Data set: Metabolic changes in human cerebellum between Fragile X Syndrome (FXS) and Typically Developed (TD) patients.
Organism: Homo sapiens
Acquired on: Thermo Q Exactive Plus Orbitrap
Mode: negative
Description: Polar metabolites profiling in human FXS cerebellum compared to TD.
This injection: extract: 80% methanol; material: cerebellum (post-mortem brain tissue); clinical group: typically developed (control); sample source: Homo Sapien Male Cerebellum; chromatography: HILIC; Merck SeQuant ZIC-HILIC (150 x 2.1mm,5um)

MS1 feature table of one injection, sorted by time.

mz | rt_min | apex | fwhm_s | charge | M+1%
159.102 | 3.21 | 4.4e4 | 42 | - | -
257.078 | 3.21 | 3.0e4 | 14 | - | -
172.142 | 3.21 | 2.6e4 | 10 | - | -
92.024 | 3.24 | 2.3e5 | 13 | - | -
82.028 | 3.24 | 2.2e5 | 13 | - | -
198.078 | 3.24 | 8.1e4 | 19 | - | -
97.039 | 3.24 | 7.6e4 | 15 | - | -
150.030 | 3.24 | 5.6e4 | 13 | - | -
176.082 | 3.24 | 2.8e4 | 6 | - | -
200.173 | 3.24 | 2.6e4 | 10 | - | -
363.029 | 3.24 | 2.5e4 | 37 | - | -
107.049 | 3.24 | 2.5e4 | 26 | - | -
122.043 | 3.26 | 3.8e4 | 12 | - | -
129.018 | 3.28 | 3.3e4 | 13 | - | -
918.986 | 3.28 | 3.2e4 | 29 | - | -
265.120 | 3.28 | 2.7e4 | 48 | 1 | 14
150.066 | 3.31 | 1.5e5 | 19 | - | -
120.065 | 3.31 | 1.1e5 | 34 | - | -
108.055 | 3.31 | 3.6e4 | 6 | - | -
191.093 | 3.31 | 3.4e4 | 16 | - | -
138.030 | 3.31 | 3.3e4 | 7 | - | -
214.073 | 3.31 | 3.2e4 | 9 | - | -
188.057 | 3.31 | 3.2e4 | 12 | - | -
202.127 | 3.31 | 2.7e4 | 28 | - | -
133.991 | 3.33 | 2.2e5 | 38 | - | -
134.035 | 3.33 | 1.5e5 | 12 | - | -
170.081 | 3.33 | 7.3e4 | 31 | - | -
158.081 | 3.33 | 3.8e4 | 28 | - | -
99.044 | 3.33 | 2.5e4 | 25 | - | -
125.035 | 3.36 | 1.3e5 | 15 | - | -
164.046 | 3.36 | 3.8e4 | 20 | - | -
151.050 | 3.41 | 7.0e4 | 18 | - | -
176.038 | 3.41 | 6.8e4 | 18 | - | -
135.055 | 3.41 | 3.7e4 | 19 | - | -
230.013 | 3.41 | 9.7e4 | 10 | 1 | 9
114.933 | 3.43 | 1.8e5 | 28 | - | -
221.093 | 3.43 | 8.3e4 | 29 | 1 | 19
190.073 | 3.43 | 4.4e4 | 12 | - | -
113.060 | 3.43 | 3.5e4 | 106 | - | -
297.066 | 3.43 | 3.3e4 | 13 | - | -
